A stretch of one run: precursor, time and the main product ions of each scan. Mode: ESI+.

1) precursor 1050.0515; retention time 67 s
1006.007	76
1005.950	130
1003.817	118
944.017	172
943.973	108
802.271	167
508.451	47
158.992	138
130.055	66
129.051	999
127.121	116

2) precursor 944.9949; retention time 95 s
944.997	999
942.963	446
938.330	320
925.087	175
899.785	291
881.681	339
849.989	407
828.949	378
820.251	175
790.706	262
764.182	388
746.537	407
734.806	465
679.823	252
219.096	330
132.988	514

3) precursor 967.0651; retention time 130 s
941.113	83
927.390	93
926.681	61
924.001	179
923.509	70
922.998	170
922.667	61
922.018	999
911.308	86
868.829	131
856.647	131
545.855	102
129.056	154

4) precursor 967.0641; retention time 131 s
937.818	74
929.378	72
927.341	114
924.773	42
924.022	82
923.575	45
923.049	203
922.998	159
922.541	42
922.009	999
921.864	79
877.933	72
872.029	92
843.718	92
826.962	82
780.849	59
739.491	144
652.005	102
511.836	77
359.173	79

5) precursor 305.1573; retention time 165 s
305.158	999
292.887	89
276.095	82
262.936	41
250.901	73
245.920	73
240.881	89
229.094	76
224.872	97
223.120	81
219.058	61
212.918	120
209.883	74
203.063	91
199.064	87
196.146	73
193.070	68
189.070	81
187.032	101
168.085	63
164.939	76
163.140	61
162.066	112
153.074	119
147.117	84
140.958	77
136.929	84
135.006	129
133.898	87
130.085	54
129.106	120
128.032	97
122.026	31
120.082	71
110.071	73

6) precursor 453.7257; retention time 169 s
435.223	171
434.238	152
434.221	225
424.094	217
416.218	146
403.713	179
403.201	176
401.211	154
393.462	187
388.665	160
373.018	144
372.415	152
364.112	190
345.172	162
341.236	173
339.190	168
336.373	211
320.152	141
305.179	336
304.151	138
259.148	165
259.093	403
240.137	222
231.092	173
230.113	168
188.163	154
188.142	300
187.144	999
184.071	146
169.138	222
144.123	138
142.130	154
129.105	181
119.087	146
105.066	192
87.099	157

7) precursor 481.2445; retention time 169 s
467.177	124
454.748	133
430.718	119
423.066	157
419.222	108
402.157	126
374.692	108
369.176	115
368.202	110
347.913	122
347.216	157
346.199	108
331.228	104
329.171	104
326.385	117
292.135	115
281.145	117
273.105	241
258.943	108
255.092	108
245.128	108
241.085	150
218.116	106
215.142	223
201.088	130
193.081	115
188.155	124
188.136	117
187.143	999
182.073	115
169.101	104
152.115	115
143.128	104
136.063	175
129.102	292
107.962	119

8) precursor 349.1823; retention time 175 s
349.180	999
340.158	65
328.229	78
323.090	67
320.127	42
316.113	68
288.162	75
283.154	50
281.131	68
268.030	52
267.161	64
252.113	48
249.117	65
246.107	51
245.945	65
245.122	72
243.091	75
233.050	58
230.992	47
224.153	59
222.025	85
207.050	64
206.077	61
204.042	67
203.111	64
199.022	65
175.050	69
169.127	67
163.028	56
160.986	72
160.073	80
147.091	93
141.961	46
137.107	71
126.125	44
117.067	71

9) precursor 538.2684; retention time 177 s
468.267	170
456.116	158
442.478	147
429.218	193
413.857	153
407.229	492
404.686	170
358.887	155
357.915	150
354.298	213
336.242	150
327.155	314
326.148	354
312.185	176
311.179	320
310.174	610
309.671	164
308.138	340
307.228	173
279.149	179
277.155	158
230.119	176
229.102	435
214.123	176
213.123	999
201.107	285
195.111	363
185.099	144
181.097	153
173.113	193
171.076	167
168.098	155
156.100	167
129.102	187
116.070	389
104.051	248

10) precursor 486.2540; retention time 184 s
398.210	105
393.869	101
383.122	113
356.929	109
353.182	268
346.975	115
337.188	111
325.184	481
323.197	129
310.063	105
308.186	131
295.995	131
289.160	103
268.164	103
263.992	103
256.895	165
256.142	125
255.137	113
241.103	173
240.098	999
229.109	99
214.134	115
209.131	99
209.103	127
196.107	107
193.995	109
183.078	242
178.094	103
159.106	113
155.085	113
153.057	113
147.110	95
129.101	103
127.086	103
121.076	99
116.068	109

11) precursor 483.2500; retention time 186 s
480.295	162
468.245	274
458.137	173
447.070	189
443.684	239
441.478	192
437.237	189
429.905	165
419.227	181
411.180	151
409.259	156
386.722	167
369.687	189
355.689	154
346.205	151
342.176	156
341.062	184
340.188	189
326.181	154
325.181	368
324.153	305
312.669	167
312.169	206
308.953	181
287.109	156
240.096	255
228.133	999
227.098	200
217.130	170
215.137	187
213.087	154
212.051	154
185.091	305
157.096	577
132.088	167
131.080	900

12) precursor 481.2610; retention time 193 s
481.261	999
445.082	151
436.047	181
433.320	135
430.149	95
425.686	173
423.136	138
393.179	108
367.138	113
366.090	151
357.953	140
357.023	151
343.817	105
333.373	119
330.780	135
323.069	97
322.901	108
318.968	122
309.167	100
308.198	140
307.860	92
306.883	138
305.177	173
297.116	181
294.027	151
260.274	138
249.120	146
230.098	159
212.951	103
208.045	105
184.077	167
178.996	175
130.051	103
129.099	135
120.080	151
110.075	113

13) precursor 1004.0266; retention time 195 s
999.266	61
995.194	99
992.596	324
990.378	164
971.442	218
962.765	92
961.400	194
960.438	65
945.002	201
944.940	181
944.005	999
905.318	116
869.000	65
864.653	78
856.671	119
850.758	112
799.907	123
718.446	106
671.940	119
413.898	89
290.139	184
220.055	184
202.080	218
106.050	222

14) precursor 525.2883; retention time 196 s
525.286	999
522.213	38
517.208	37
504.184	47
501.252	59
485.160	49
457.200	47
450.282	79
447.208	51
443.207	89
437.207	58
436.321	67
423.836	68
412.054	49
405.182	68
392.875	64
364.998	75
346.171	50
325.154	67
309.902	50
300.132	42
282.113	82
266.976	70
266.004	54
262.120	60
253.192	96
244.148	55
212.103	63
210.091	80
201.122	49
183.149	47
155.119	53
147.117	78
129.102	74
116.075	62
111.996	49

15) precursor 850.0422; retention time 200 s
850.040	220
848.471	103
848.431	100
846.380	126
829.400	103
813.240	94
810.019	103
809.062	100
809.002	120
808.589	97
807.992	999
806.099	65
775.753	139
756.277	116
736.707	116
735.126	158
709.252	74
701.782	74
697.950	91
694.311	175
694.007	217
677.300	126
616.943	107
603.249	71
601.837	181
594.274	139
543.281	194
448.190	136
372.023	123
363.198	126
266.771	129
247.111	103
219.090	175
187.073	145
156.110	100
129.099	155

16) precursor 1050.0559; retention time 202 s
1048.268	175
1047.850	175
1045.377	75
1045.236	175
1045.159	81
1041.417	150
1038.978	85
1029.646	197
979.167	160
974.694	75
947.897	72
835.996	63
820.976	157
658.818	110
484.968	144
357.249	119
292.169	166
255.150	169
242.192	132
216.134	219
209.129	135
200.136	128
135.004	141
131.058	91
130.110	160
130.055	172
129.051	999
107.968	135

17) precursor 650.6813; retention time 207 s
647.374	134
633.378	146
592.068	119
591.632	119
588.856	128
570.543	131
570.111	179
560.175	110
558.156	185
553.746	164
540.248	113
530.632	143
528.654	161
526.341	167
525.328	134
489.153	149
456.860	116
447.966	131
447.890	128
447.262	140
443.206	113
436.216	149
397.245	206
337.188	110
335.192	176
329.149	182
265.158	152
241.122	134
236.968	128
216.145	143
215.139	999
215.102	125
209.097	110
159.090	140
129.104	164
107.964	140

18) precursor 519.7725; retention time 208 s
518.243	148
510.770	155
509.996	170
508.007	140
507.495	140
499.027	157
498.490	135
487.131	145
480.483	280
460.508	133
457.090	148
451.493	377
442.489	212
434.419	135
432.931	138
420.254	143
419.736	285
417.749	133
395.985	268
390.032	153
360.177	128
342.153	148
341.194	160
331.685	160
258.153	160
242.130	160
241.125	133
192.949	133
174.127	150
174.088	226
173.092	999
173.036	157
160.094	128
159.091	303
144.070	177
130.066	194

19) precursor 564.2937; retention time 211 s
556.785	201
555.806	177
555.294	171
541.291	105
525.506	84
507.498	81
504.993	81
498.982	89
498.487	116
498.271	89
480.935	97
462.249	113
452.798	81
448.240	90
439.244	90
429.084	81
427.972	84
414.736	119
413.737	216
405.214	84
404.733	116
404.201	95
393.901	98
356.914	81
354.186	89
304.148	81
303.154	226
302.151	999
258.151	134
241.127	150
230.092	100
217.241	95
205.095	93
187.111	95
129.097	84
128.034	81

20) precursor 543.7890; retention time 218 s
530.083	150
516.508	145
508.020	147
507.970	178
507.495	231
499.473	163
498.983	295
498.570	160
498.496	539
494.277	140
491.494	163
480.478	422
470.337	165
451.495	275
444.268	150
443.006	142
442.491	252
434.743	173
386.460	163
377.931	142
343.147	168
342.152	226
331.874	160
313.173	135
308.191	155
284.143	137
275.118	145
221.110	140
174.099	160
173.092	999
173.065	155
170.057	175
159.092	394
149.016	137
136.073	150
130.066	165

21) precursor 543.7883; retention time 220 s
542.276	195
524.271	158
518.992	209
507.985	175
507.500	185
506.775	168
504.457	175
503.202	165
500.478	212
500.095	165
499.610	168
498.991	192
498.495	999
492.911	168
490.493	172
489.984	215
489.488	192
482.303	165
480.997	350
480.489	585
478.525	185
452.489	182
451.943	198
451.490	165
443.748	178
442.493	488
434.000	158
407.020	188
397.873	202
395.994	161
302.153	158
288.163	195
199.087	172
187.092	178
173.091	360
159.091	383

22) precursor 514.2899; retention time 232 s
512.309	87
479.126	108
478.168	150
476.138	94
470.997	106
456.243	152
455.925	168
454.689	115
442.269	170
441.742	143
437.460	145
407.738	147
407.222	131
405.884	106
402.148	143
393.238	122
384.178	120
374.199	92
363.110	106
358.370	122
326.853	85
261.113	90
258.162	122
231.138	122
226.008	85
217.150	85
216.146	101
215.178	134
215.138	999
187.086	117
175.077	94
173.081	122
170.049	143
159.091	129
158.968	239
136.077	92

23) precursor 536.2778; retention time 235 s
519.264	116
518.275	205
511.238	114
478.485	169
471.226	139
426.232	121
411.880	130
405.018	119
396.992	148
351.173	119
350.126	112
317.216	123
302.370	150
289.204	121
260.017	128
255.060	173
253.195	114
233.152	427
217.138	110
203.128	121
203.062	319
202.063	999
191.148	114
187.149	114
187.037	116
185.131	155
185.039	180
177.126	148
171.011	144
142.061	176
141.048	112
131.088	125
127.117	125
121.061	107
102.070	119
95.065	112

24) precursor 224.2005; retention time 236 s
224.199	999
222.221	98
222.182	166
220.205	102
215.195	135
212.945	112
210.181	250
208.209	96
201.184	142
200.967	133
200.000	110
182.165	158
180.153	121
176.987	146
169.090	112
167.098	121
165.123	119
160.989	123
154.132	133
147.079	102
143.960	96
143.934	131
141.954	139
137.971	94
137.119	148
134.946	156
116.975	131
114.956	162
113.961	121
109.100	96
109.063	125
101.948	160
99.994	119
99.972	106
96.081	121
87.937	144

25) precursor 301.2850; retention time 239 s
290.902	54
284.250	87
276.886	87
275.874	92
273.927	53
243.275	92
241.260	53
237.962	85
227.125	66
226.252	78
225.246	130
224.917	56
224.238	999
220.962	92
216.919	75
210.082	75
204.945	77
200.913	78
196.102	68
194.933	66
191.142	57
190.939	65
185.015	87
170.062	56
167.032	66
162.924	97
158.933	62
157.178	81
156.170	75
125.935	94
125.097	69
123.106	81
121.135	92
109.073	81
98.099	101

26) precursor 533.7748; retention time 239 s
518.258	136
509.040	134
488.230	121
476.198	128
472.207	126
464.297	239
462.976	126
455.759	164
452.925	121
450.747	134
439.907	121
432.227	149
426.425	128
418.213	159
417.733	352
412.163	172
409.231	195
408.727	144
403.906	134
383.714	154
383.201	180
374.176	175
370.210	136
352.084	144
335.958	116
324.981	116
309.184	190
303.149	419
302.151	999
254.159	231
205.102	146
173.078	116
159.089	151
136.130	128
134.999	136
130.065	249

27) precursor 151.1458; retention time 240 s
139.111	40
136.106	171
135.104	999
134.096	190
126.969	52
121.085	50
120.079	113
116.934	58
113.117	44
108.965	61
108.088	43
107.085	45
107.046	42
107.009	46
106.010	41
99.980	46
98.100	50
88.015	47

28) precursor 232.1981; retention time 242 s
227.188	78
226.180	80
225.205	72
224.197	74
223.193	587
220.202	129
219.786	85
215.096	69
211.185	123
210.187	266
209.194	999
208.204	83
206.186	72
201.176	72
200.186	75
196.174	136
195.217	102
195.183	159
194.191	136
192.934	70
192.181	72
190.123	94
189.043	66
184.088	77
183.017	72
173.102	65
169.054	70
156.068	76
155.065	70
151.125	76
147.127	67
145.018	64
138.127	82
116.002	71
99.990	82
96.081	64

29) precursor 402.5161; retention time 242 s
383.343	450
382.117	529
380.931	500
376.138	490
372.841	617
368.175	450
367.996	529
355.210	793
354.897	470
341.838	548
340.099	999
337.652	744
337.115	539
330.143	715
327.177	646
323.236	490
316.233	490
302.149	450
289.143	627
280.144	519
267.952	588
265.148	548
258.159	696
242.149	656
241.137	637
238.189	509
234.085	578
221.133	666
214.131	696
202.066	460
198.119	568
188.920	519
188.070	460
173.039	627
142.064	500
128.048	588

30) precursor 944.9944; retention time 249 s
944.990	999
942.702	886
922.996	394
907.498	492
907.456	633
854.825	549
850.490	520
823.904	450
775.803	408
757.777	647
713.424	394
674.320	549
586.831	520
487.992	647
473.189	492
471.969	605
254.133	253
242.050	830

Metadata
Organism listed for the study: Scleractinia
Acquired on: maXis
Preparation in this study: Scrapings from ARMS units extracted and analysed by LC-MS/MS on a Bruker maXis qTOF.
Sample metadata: setting: coral reef with pH gradient, Papua New Guinea; material: ARMS unit scrapings; method: maXis qTOF LC-MS
Project: Papua New Guinea pH gradient ARMS
Accession: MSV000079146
